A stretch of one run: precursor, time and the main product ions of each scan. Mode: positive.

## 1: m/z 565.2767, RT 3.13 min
strong (>30%): 565.2808
medium (5-30%): 563.1528 563.1227 562.2266 562.1276 541.1298 514.3065 496.1881 425.1148 384.1502 367.1736 365.1675 351.1734 329.0967 323.1567 312.1060 311.1293 307.1434 293.1344 289.0526 267.1991 267.1615 260.1504 246.9170 237.0071 222.2128 209.9435 207.0523 198.1515 192.1101 183.0146 175.0970 162.9704 162.8332 119.1298 106.8590

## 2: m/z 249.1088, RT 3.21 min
strong (>30%): 249.1118
medium (5-30%): 247.1480 247.0907 233.0765 231.1017 217.1385 217.0836 215.0465 213.0489 204.0802 203.1043 195.0979 191.0656 190.0874 187.0781 171.0408 163.0819 161.0927 161.0599 160.0511 159.0777 158.0761 157.0612 153.0709 152.0556 146.0394 143.0721 142.0763 131.0809 130.0779 129.0688 119.0471 115.9597 115.0565 101.8995 75.8943

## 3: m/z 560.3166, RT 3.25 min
strong (>30%): 544.2945 543.3002
medium (5-30%): 558.7952 557.6760 547.2996 542.7460 525.2916 514.2469 507.1403 484.2758 478.2545 467.8393 463.0771 441.2276 424.0888 371.1501 367.1959 361.2399 350.2112 338.0896 325.1364 305.1765 305.1505 277.1476 252.7554 241.1212 239.0273 223.0737 194.0706 189.1008 181.0548 173.0799 133.0848 126.1156 123.0742 93.0685

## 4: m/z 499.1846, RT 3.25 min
strong (>30%): 499.1900
medium (5-30%): 497.2781 496.9812 496.2316 492.7617 479.2693 479.0950 472.5738 465.2512 462.9615 449.1057 422.1727 411.6755 356.1097 325.0894 324.0821 316.0739 313.1226 297.0711 285.0763 265.1302 255.1342 251.0937 241.1398 219.0962 213.1623 208.0240 186.0777 185.0718 181.0483 180.8451 177.1146 167.0788 164.0364 153.0533 114.1005

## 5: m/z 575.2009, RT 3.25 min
strong (>30%): 575.2024 316.1552 187.0809
medium (5-30%): 573.3376 573.1946 557.4739 531.1468 519.1785 507.2748 506.1323 496.1917 477.0844 437.0983 426.0873 425.0813 418.1541 417.1481 400.1785 393.1980 389.6619 379.1454 367.1377 361.1251 351.2138 321.1435 311.0515 295.1923 291.1234 290.1428 267.1628 199.0684 193.9792 190.1012 167.0660 137.0238 109.0986

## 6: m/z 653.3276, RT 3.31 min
strong (>30%): 653.3298
medium (5-30%): 651.7686 651.1500 650.6473 642.3830 639.2844 622.6958 604.4351 598.3144 593.3055 543.1998 458.8849 445.7208 429.1783 396.7818 369.2245 354.1817 340.2009 325.1292 324.1501 322.9937 313.1577 312.1020 309.1833 300.1544 287.1262 287.0860 255.1151 251.1788 203.7999 201.0644 189.9667 181.0566 169.0553 145.8951 137.0634

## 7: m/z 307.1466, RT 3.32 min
strong (>30%): 305.1216 299.0003 291.1505 289.1875 283.0735 273.8802 269.0628 263.9033 242.9884 211.0578 184.1060 183.1327 181.0513 178.1093 177.0987 173.9529 167.0685 135.0783 129.1037 109.1111 105.0702
medium (5-30%): 303.1376 301.7531 291.1132 289.1416 246.0572

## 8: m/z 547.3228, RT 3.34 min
strong (>30%): 545.2920 545.1992 505.3040 494.7826 457.9217 442.2649 420.9996 405.0229 399.2038 399.0249 361.2132 353.2083 338.1261 337.1064 335.1280 307.1580 305.1681 304.8344 293.1406 255.0228 237.0802 223.1568 221.1383 219.1374 211.1589 209.1133 177.7960 177.1089 160.0107 159.1057 145.0645 141.1029 133.0869 132.9608 131.0718 109.9025

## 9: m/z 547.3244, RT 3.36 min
strong (>30%): 545.2825 545.2028 540.3790 532.2757 506.2979 482.4290 454.9919 430.1560 425.1181 415.2450 386.1768 379.1143 373.0928 365.1277 348.2621 338.1042 323.1404 309.1755 295.1547 293.1952 291.1312 289.1400 283.1673 281.1079 265.1755 265.1107 244.1035 221.1414 216.8834 204.0841 195.1201 177.1165 161.1028 156.0840 133.0850 131.0741

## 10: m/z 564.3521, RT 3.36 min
strong (>30%): 561.0228 556.8161 556.3278 549.0750 512.1953 482.1406 419.2211 416.2799 415.2450 415.1841 413.1588 406.1855 365.1369 362.1938 343.0961 338.0986 327.2068 324.1866 323.1399 322.1322 316.1799 294.1468 267.1628 251.1221 249.1075 245.1464 234.0742 221.1396 210.1566 193.0820 184.0766 183.0600 162.9878 151.0436 133.0870 130.0757

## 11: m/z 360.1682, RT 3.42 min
strong (>30%): 360.1736 357.7099
medium (5-30%): 358.2127 358.1852 357.2118 351.1800 349.1911 345.1710 340.1676 336.1343 336.0723 331.1558 327.1679 316.1829 311.1005 273.1032 263.1438 261.1426 259.1106 250.1490 232.0808 219.1255 216.1229 216.1014 208.0698 182.9522 175.0755 167.0736 163.0768 157.0686 146.8872 140.9327 137.0573 100.0495

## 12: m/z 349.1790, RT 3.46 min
strong (>30%): 349.1811 347.1678 338.1873 329.1736 328.6844 327.6676 318.1718 313.1998 310.0883 307.1287 305.1576 296.1572 285.1439 281.1444 274.1383 257.1440 252.1262 232.1353 230.1171 214.1979 208.1044 208.0733 205.1231 188.1060 187.0943 186.0898 177.1171 173.0797 168.0655 166.0897 165.0806 145.0980 138.0601 109.0279

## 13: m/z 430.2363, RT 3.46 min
strong (>30%): 428.7233 428.2209 428.1765 427.9336 414.9973 413.3771 405.8644 402.7308 398.1585 377.2291 369.7707 359.2525 355.1110 327.1562 318.1683 301.1412 267.1566 253.0844 231.8292 223.1657 221.1425 216.1189 213.0488 208.9981 208.1588 189.1226 167.1404 153.2013 143.1077 142.0667 137.0563 127.1121 123.1117 115.0407 102.0893 89.0234

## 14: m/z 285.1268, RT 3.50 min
strong (>30%): 285.1275
medium (5-30%): 283.1621 283.1365 283.1164 283.0834 269.1149 268.1558 267.1659 265.2013 259.1235 257.2462 251.1346 230.0990 221.0152 219.1344 208.1071 205.9335 205.1203 205.0462 193.0764 191.1095 183.1084 179.1067 173.1531 167.0710 135.1222 131.0968 125.1028 112.0811 102.8540 83.9650 79.9365

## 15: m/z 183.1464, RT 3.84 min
strong (>30%): 183.1485 157.1485 156.1376 104.0099
medium (5-30%): 163.1149 159.0681 155.0739 146.9621 145.1005 135.9309 115.0720 111.0469 110.0612 109.0966 100.9654

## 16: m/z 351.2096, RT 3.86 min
strong (>30%): 351.2108
medium (5-30%): 349.2023 349.1887 349.1778 349.1628 349.1135 344.1769 335.2205 333.2067 331.1934 315.1401 311.1320 298.1506 297.1822 293.1677 293.1311 270.1214 261.0526 255.1213 236.0949 235.0929 233.0824 229.0796 215.1456 207.1349 181.1609 180.1070 180.0829 158.1105 155.0744 141.1052 140.8169 137.0563 127.0045 119.0839 118.0372

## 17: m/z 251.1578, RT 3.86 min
strong (>30%): 249.1470 249.1136 249.0833 240.1207 236.1004 234.1046 233.1584 214.0785 212.0999 211.9839 209.2658 209.0499 207.1205 192.1151 190.1339 188.0839 187.0127 163.1072 155.1091 155.0694 149.0468 139.1051 135.0782 123.0410 105.0721 103.0560
medium (5-30%): 203.0673

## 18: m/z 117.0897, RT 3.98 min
strong (>30%): 101.5662 100.9493 100.9313

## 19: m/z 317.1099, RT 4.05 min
strong (>30%): 315.1709 315.1118 313.3795 301.2068 301.1378 301.0790 299.2032 299.1481 298.0544 297.2063 297.1377 281.1351 277.8834 273.0440 259.1266 257.0770 252.1006 232.0808 227.1407 224.0407 221.0981 199.1047 198.0922 186.1400 156.1097 155.1041 152.0800 149.0596 145.0692 145.0452 122.0605 121.8319 119.0166 113.0610 111.0468 105.0351

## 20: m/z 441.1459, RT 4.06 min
strong (>30%): 439.2659 439.2269 438.4853 438.2639 438.2201 425.2518 420.0240 407.1887 400.1547 389.2413 385.1212 380.2465 379.1179 339.1295 318.2251 246.1507 233.0703 219.1049 181.2145 163.1123 133.0847 100.0913
medium (5-30%): 431.2173 408.2457 388.2484 370.1880 351.2024 322.0034 301.1446 281.1544 280.1541 250.1357 246.7600 219.1668 145.1045 134.0347

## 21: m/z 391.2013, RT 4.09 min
strong (>30%): 389.2107 389.1818 389.1551 375.2526 375.2141 374.1998 373.1873 372.1591 371.1346 343.1440 339.1003 310.1289 309.1938 294.1331 291.1165 277.1806 267.1465 258.1496 258.1373 255.1623 248.1409 245.1401 243.1901 242.2691 234.0620 227.1198 222.1085 216.1307 213.1128 198.0670 189.0597 183.1327 179.0722 173.0798 167.0402 163.0768

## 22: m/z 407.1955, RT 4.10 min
strong (>30%): 405.1883 389.1904 351.1205 344.9382 329.1285 327.1491 315.1897 302.6733 251.1283 235.1229 233.1190 216.0605 165.0576 152.1169
medium (5-30%): 405.2291 391.2113 382.1041 373.2042 369.1261 365.1961 352.7671 347.1745 331.1139 311.1954 277.1176 267.0912 265.1333 261.1685 256.0824 225.1205 219.1345 213.1302 199.1526 190.0654 156.0525 130.0076

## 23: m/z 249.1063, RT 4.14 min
strong (>30%): 239.1353 233.1376 233.1164 231.1362 229.1042 202.0282 165.0579 135.0551 120.0483 118.0699 115.0551 75.0972
medium (5-30%): 198.0786

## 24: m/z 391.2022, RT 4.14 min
strong (>30%): 389.2633 389.1954 374.1884 373.1877 373.1510 373.1126 372.1175 357.1288 347.1826 347.0676 343.8233 339.1192 335.8285 305.1409 295.2098 293.2161 274.1474 271.1039 249.0765 245.1343 241.0597 237.1572 234.1172 227.1272 211.0928 206.8375 204.0958 201.7737 181.1238 177.0857 149.0933 140.0389 112.0814 111.0450
medium (5-30%): 323.1802 226.9463

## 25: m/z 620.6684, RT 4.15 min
strong (>30%): 618.5759 618.1159 618.0649 617.3245 611.4635 567.0980 559.7468 537.2197 535.2977 500.2930 490.0885 465.2604 462.1573 426.6673 381.1755 378.0538 369.1326 368.2192 351.9682 351.0576 349.2043 333.1639 332.1148 294.1780 273.1827 251.0972 184.1390 181.0890 181.0488 180.0860 165.0835 148.1833

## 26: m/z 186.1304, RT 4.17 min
strong (>30%): 163.1190 145.1048 128.0949 97.9957
medium (5-30%): 183.9924 157.1456 146.1117 117.9552

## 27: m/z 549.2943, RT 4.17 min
strong (>30%): 549.2928 547.2902 528.7874 523.2639 510.1662 504.2716 501.2636 489.2733 457.2878 410.1305 395.0831 379.2192 377.0634 369.0941 355.1453 349.1729 340.1864 337.0988 334.0980 314.1414 289.1335 283.1407 277.1477 271.0484 267.1467 265.1433 235.1689 223.0917 191.1428 185.0773 171.1191 167.1741 166.0899 151.0364 137.0611 107.0441

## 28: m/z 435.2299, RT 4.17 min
strong (>30%): 433.6848 433.2412 399.2560 395.1148 390.0591 389.0455 377.2412 375.2183 366.1975 365.2421 359.1776 341.1232 334.3672 321.2151 321.1615 309.1941 309.1066 308.1555 307.2129 305.9930 299.1726 297.1244 295.1994 291.1338 288.0752 275.1434 247.0950 235.1262 208.1074 205.1206 205.0835 193.0794 167.0705 155.0597 153.0636 124.0500

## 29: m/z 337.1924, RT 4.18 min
strong (>30%): 335.1853 335.1369 321.1649 319.1527 291.1098 283.2042 280.1643 277.9732 277.1409 267.0847 264.1847 263.1602 262.2214 253.1764 239.1165 227.9155 223.0975 221.1190 221.0923 218.1134 217.1591 212.9328 201.1180 193.0848 189.1310 185.9962 182.1295 156.0974 147.8248 143.0864 110.0257 79.0157
medium (5-30%): 304.2025

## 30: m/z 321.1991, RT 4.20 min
strong (>30%): 319.6579 319.1878 319.1314 312.0739 305.1752 305.1335 305.0118 304.1955 303.1346 301.2174 301.1552 298.1646 296.0650 288.2101 287.1636 280.2376 279.1558 242.1174 229.0738 221.1367 191.0299 179.0376 167.1071 151.0314 150.0595 125.0027
medium (5-30%): 141.0982 131.9735

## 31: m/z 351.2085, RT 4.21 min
strong (>30%): 349.1967 349.1589
medium (5-30%): 349.0908 348.2509 340.8068 332.9382 326.6993 314.3352 314.0953 300.9272 299.0966 298.1198 291.8301 279.1292 263.7739 263.2473 257.1537 252.1260 249.1138 229.1159 221.9128 211.1364 208.1819 192.0793 190.1615 182.1751 175.1098 171.0877 145.0956 143.1411 142.0763 138.8869 133.0411 111.1161 105.9923 103.8902

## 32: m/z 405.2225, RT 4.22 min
strong (>30%): 405.2195 403.2045 403.1593 388.8332 363.2096 362.2733 358.1369 355.0699 331.1791 294.2526 270.1445 225.1205 196.8169 107.0918
medium (5-30%): 403.2912 403.2631 389.2258 388.1977 372.1361 363.0427 314.2117 307.1533 305.1682 294.0887 293.1031 291.1674 282.2904 240.1116 226.2298 224.1093 207.8804 207.1923 203.0589 149.1028 117.9940 94.0425

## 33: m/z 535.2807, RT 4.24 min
strong (>30%): 535.2885 533.3077 531.7798 527.7530 519.2554 516.2391 493.1768 479.6962 421.1835 390.1805 363.2209 336.1891 310.1955 242.2072 221.1396 111.0448
medium (5-30%): 518.3441 497.0077 463.2812 434.1363 382.2170 366.9288 353.1411 338.1005 331.1465 321.1577 303.2346 290.1155 277.8902 269.1607 265.1982 263.1569 250.2050 166.0985 165.0500 143.0816

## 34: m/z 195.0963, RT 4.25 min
strong (>30%): 195.0990 155.0743
medium (5-30%): 193.1537 178.1277 135.0481

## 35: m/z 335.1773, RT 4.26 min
strong (>30%): 333.2104 333.1633 325.6638 319.1772 319.1509 317.2422 315.1470 308.0955 303.0749 301.8322 277.0577 254.9750 249.1324 231.1840 229.0920 227.0536 223.0942 219.1785 215.0638 213.0632 206.9200 205.0860 203.8792 197.1296 189.0897 189.0623 184.0711 167.0667 163.0817 159.1156 156.0599 145.1051 137.0562 135.0782 132.0877 120.0763

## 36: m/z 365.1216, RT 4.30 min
strong (>30%): 363.2187 363.2126 358.8831 350.2036 333.1560 331.1866 331.1573 309.1447 307.1550 303.2311 301.1862 292.1770 283.0768 272.7547 272.1634 266.8863 262.9406 254.0829 253.1795 240.1270 238.0987 237.1537 236.2137 235.0893 217.0827 209.0874 198.1371 193.0792 191.1068 165.1292 151.0436 133.0985 123.0808 105.0722 105.0314 91.0556

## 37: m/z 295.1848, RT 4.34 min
strong (>30%): 295.1837 293.2360 293.1738 279.2488 276.2336 276.1112 264.1198 257.2433 235.1320 193.1566 155.0868 135.1199
medium (5-30%): 293.2038 293.1337 278.1888 278.1589 276.1939 276.1575 275.2586 275.0671 272.9256 260.7601 245.0653 242.8053 237.0924 233.1949 231.0420 231.0057 219.1786 216.0078 205.1546 188.0375 181.0619 173.1348 172.9462 91.0537

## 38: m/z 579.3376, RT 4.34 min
strong (>30%): 577.3235 523.3519 507.6960 444.1168 405.1711 388.1819 337.0874 324.1930 263.1310 227.1678
medium (5-30%): 577.2295 575.5220 561.3196 559.3110 520.6486 475.6809 463.2654 446.2586 434.2191 392.6928 370.6592 365.1327 353.2072 337.1242 335.1855 325.7215 313.1188 294.1808 273.1164 255.1214 235.0710 217.1208 189.0925 167.1456 161.0598 151.8960

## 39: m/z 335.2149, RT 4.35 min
strong (>30%): 335.2186 333.2006
medium (5-30%): 333.1506 323.4014 309.1551 288.1761 278.7633 277.1837 263.2051 244.7755 237.1138 235.0953 235.0556 226.7569 225.0970 220.1756 220.0250 217.8869 201.0614 187.0399 167.0632 149.0905 141.1052 134.0323 133.0961

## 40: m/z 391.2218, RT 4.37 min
strong (>30%): 373.2207 245.1390
medium (5-30%): 389.2371 389.1917 389.1389 387.4172 374.2320 374.2108 373.2769 373.1423 371.1994 355.2171 352.8938 345.2299 335.1677 334.3011 331.1570 327.2177 305.1678 296.0988 291.2009 266.2296 262.1244 249.1072 227.1244 213.1039 211.1211 195.8044 195.0837 190.1448 181.0430 162.0665 155.1040 151.1095 121.0948 111.0782

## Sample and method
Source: Homo sapiens
Instrument: maXis
Study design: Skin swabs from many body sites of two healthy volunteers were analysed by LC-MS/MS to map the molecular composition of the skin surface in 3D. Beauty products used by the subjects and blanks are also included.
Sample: method: electrospray ionization (positive), C18 reverse phase, maXis Impact; material: skin swab; clinical group: healthy; extract: ethanol-water (1:1)
Study: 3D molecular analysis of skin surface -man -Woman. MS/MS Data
